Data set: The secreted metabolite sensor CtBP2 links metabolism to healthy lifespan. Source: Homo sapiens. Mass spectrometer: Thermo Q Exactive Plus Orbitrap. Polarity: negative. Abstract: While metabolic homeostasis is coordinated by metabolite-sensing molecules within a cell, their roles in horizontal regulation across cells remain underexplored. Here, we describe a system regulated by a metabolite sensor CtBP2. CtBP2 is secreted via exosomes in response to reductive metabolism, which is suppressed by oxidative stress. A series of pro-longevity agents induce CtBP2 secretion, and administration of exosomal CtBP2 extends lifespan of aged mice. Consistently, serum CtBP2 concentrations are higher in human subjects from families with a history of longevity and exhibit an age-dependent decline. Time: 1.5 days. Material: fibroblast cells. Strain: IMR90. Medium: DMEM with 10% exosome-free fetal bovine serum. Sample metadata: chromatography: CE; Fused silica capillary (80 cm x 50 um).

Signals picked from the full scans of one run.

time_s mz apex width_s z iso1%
656 76.970 1.9e4 6 - -
658 236.902 1.0e4 22 - -
659 174.947 4.7e4 6 - -
659 176.936 4.7e4 16 - -
659 158.925 1.2e4 46 - -
659 94.980 5.3e4 15 - -
659 108.996 4.0e4 8 - -
659 332.021 5.7e3 5 - -
660 291.944 8.0e3 6 2 28
661 280.960 1.6e4 6 - -
662 562.927 1.7e4 5 1 11
662 482.961 8.0e3 7 - -
663 261.072 2.7e4 5 - -
666 94.980 5.0e4 7 - -
666 308.978 8.6e3 6 - -
667 174.947 4.3e4 6 - -
667 75.561 1.8e4 5 - -
667 80.963 5.8e3 39 - -
667 176.936 4.2e4 6 - -
667 338.988 5.4e3 5 - -
669 189.504 6.1e3 5 - -
669 510.858 7.6e3 86 - -
670 380.015 1.3e4 5 1 12
670 75.561 1.8e4 3 - -
671 96.968 6.4e3 9 - -
672 181.072 3.3e4 9 - -
672 96.960 8.3e3 4 - -
674 108.996 4.0e4 11 - -
674 188.056 2.4e4 5 1 9
674 75.561 1.7e4 3 - -
674 286.033 6.0e3 5 - -
675 426.022 1.7e4 6 1 11
676 155.002 1.5e4 186 - -
676 181.072 4.1e4 5 - -
678 353.004 1.7e4 6 1 10
679 76.970 1.9e4 6 - -
679 96.960 7.6e3 3 - -
679 175.998 8.2e3 6 - -
680 96.968 6.8e3 6 - -
680 181.072 4.5e4 3 - -
680 98.974 7.4e3 6 - -
681 275.088 7.3e3 5 - -
681 176.936 4.1e4 18 - -
681 261.072 8.6e3 6 1 12
682 108.996 3.9e4 13 - -
684 126.992 2.8e4 3 - -
684 646.898 7.9e3 6 - -
685 254.991 1.5e5 5 1 6
685 352.967 3.6e4 6 1 8
685 450.944 2.1e4 5 1 10
685 548.921 2.0e4 6 1 8
685 510.989 6.4e3 4 - -
686 96.960 6.5e3 2 - -
687 78.960 5.5e3 7 - -
688 555.994 5.2e3 6 - -
688 181.072 4.8e4 11 - -
689 94.980 4.9e4 22 - -
689 377.025 9.5e3 84 - -
691 75.561 1.6e4 4 - -
691 199.001 7.0e3 7 2 14
692 399.009 1.0e4 7 1 10
692 75.561 1.8e4 3 - -
693 174.947 4.4e4 11 - -
693 108.996 3.1e4 5 - -
697 108.996 3.6e4 6 - -
697 75.561 2.0e4 2 - -
697 73.029 1.2e4 19 - -
697 806.753 5.6e3 72 - -
698 181.072 5.2e4 11 - -
698 241.093 1.5e4 140 - -
699 183.996 5.2e3 5 - -
700 368.999 1.5e4 6 1 10
701 108.996 3.8e4 4 - -
701 176.936 4.4e4 3 - -
701 534.942 6.6e3 6 - -
702 76.970 1.8e4 7 - -
702 338.988 7.2e4 6 1 8
703 436.965 2.3e4 6 - -
703 632.919 5.0e3 7 - -
703 168.990 2.1e4 6 2 13
703 259.022 6.8e3 5 - -
704 176.936 3.8e4 3 - -
704 279.048 1.9e4 145 - -
705 181.072 4.9e4 12 1 9
706 94.980 5.1e4 13 - -
706 540.987 6.3e3 5 - -
706 196.950 6.2e3 60 - -
706 638.964 5.4e3 5 - -
706 247.057 7.4e4 6 1 9
706 229.046 2.1e4 4 1 12
706 123.025 1.6e4 5 - -
706 113.036 1.5e4 6 - -
706 443.010 8.0e3 6 - -
707 345.033 2.1e4 6 1 10
709 76.970 2.0e4 7 - -
711 174.947 4.1e4 13 - -
713 158.925 1.1e4 4 - -
714 108.996 3.8e4 7 - -
714 76.970 1.8e4 3 - -
715 259.022 1.0e4 6 - -
716 94.980 5.3e4 7 - -
716 176.936 4.3e4 16 - -
716 108.996 3.7e4 3 - -
716 98.974 9.3e3 29 - -
718 75.561 3.0e4 17 - -
718 423.161 5.2e3 11 - -
718 108.996 3.6e4 4 - -
718 96.960 7.7e3 7 - -
719 76.970 1.9e4 6 - -
719 158.925 1.1e4 4 - -
719 466.976 9.5e3 6 - -
720 183.996 2.9e4 7 - -
720 394.975 6.1e3 8 - -
720 368.999 6.0e4 6 - -
720 564.952 7.9e3 6 - -
721 181.072 4.5e4 8 - -
721 608.835 6.7e3 87 - -
721 176.936 3.8e4 2 - -
723 176.936 4.0e4 3 - -
723 108.996 3.7e4 4 - -
723 94.980 5.3e4 17 - -
724 181.072 4.6e4 13 - -
724 108.996 3.6e4 5 - -
725 176.936 4.2e4 4 - -
725 76.970 1.9e4 13 - -
725 209.030 6.1e3 11 - -
728 75.561 2.0e4 4 - -
728 317.099 7.9e3 5 1 19
730 78.958 5.6e3 13 - -
731 174.040 3.3e4 2 - -
731 169.492 1.9e4 6 2 37
731 75.561 1.8e4 3 - -
731 678.984 1.4e4 5 - -
732 436.965 1.3e5 7 1 8
732 534.942 8.1e4 7 1 9
732 632.919 4.0e4 6 1 10
732 259.022 3.0e4 6 1 8
732 730.895 1.3e4 7 - -
732 776.961 9.8e3 5 1 22
732 852.819 7.2e3 6 - -
732 458.947 5.4e3 7 - -
732 168.990 2.8e5 6 1 3
732 108.996 4.0e4 6 - -
732 98.974 8.2e3 20 - -
732 241.012 7.9e3 5 - -
732 360.970 7.4e3 6 - -
732 656.864 6.4e3 7 - -
732 556.924 5.2e3 7 - -
733 174.947 3.8e4 10 - -
733 272.017 1.1e4 6 - -
733 369.994 7.5e3 6 - -
734 174.040 5.4e4 3 1 8
735 108.996 3.8e4 6 - -
735 273.001 1.3e4 5 - -
735 370.978 7.7e3 5 - -
736 575.988 6.0e3 5 - -
736 76.970 1.7e4 2 - -
736 137.005 5.9e3 2 - -
737 275.017 4.6e4 6 1 7
737 372.994 1.0e4 6 - -
737 221.999 6.3e4 3 - -
737 923.985 5.6e3 8 - -
738 76.970 1.8e4 4 - -
738 158.037 1.7e4 3 1 15
738 596.894 1.7e4 6 1 15
738 485.042 1.3e4 8 - -
738 224.986 9.9e3 6 - -
738 151.478 6.0e3 6 - -
738 303.963 5.4e3 7 - -
738 558.884 5.3e3 5 - -
739 498.917 1.8e5 7 1 12
739 151.976 3.9e4 5 2 10
739 237.994 9.0e3 5 - -
739 400.940 3.6e4 7 1 11
739 158.037 1.3e4 3 1 20
740 197.999 1.6e4 6 - -
740 223.002 8.4e3 6 - -
741 461.489 1.0e4 7 1 18
741 194.004 5.5e3 6 - -
741 510.477 1.4e4 11 - -
741 158.925 1.2e4 25 - -
741 289.995 1.0e4 6 - -
742 194.022 6.3e3 6 - -
742 772.000 5.1e3 8 - -
742 176.936 4.0e4 6 - -
743 94.980 5.0e4 12 - -
743 369.976 1.7e4 7 - -
743 98.974 8.8e3 4 - -
744 181.072 3.6e4 8 - -
744 76.970 1.8e4 2 - -
745 75.561 1.8e4 13 - -
745 80.963 6.2e3 58 - -
746 181.072 3.6e4 6 - -
747 76.970 1.9e4 7 - -
748 96.960 9.5e3 5 - -
748 75.561 1.9e4 4 - -
748 96.959 7.5e3 3 - -
750 94.980 4.8e4 7 - -
750 287.994 3.0e4 7 1 7
750 190.018 2.8e4 7 1 7
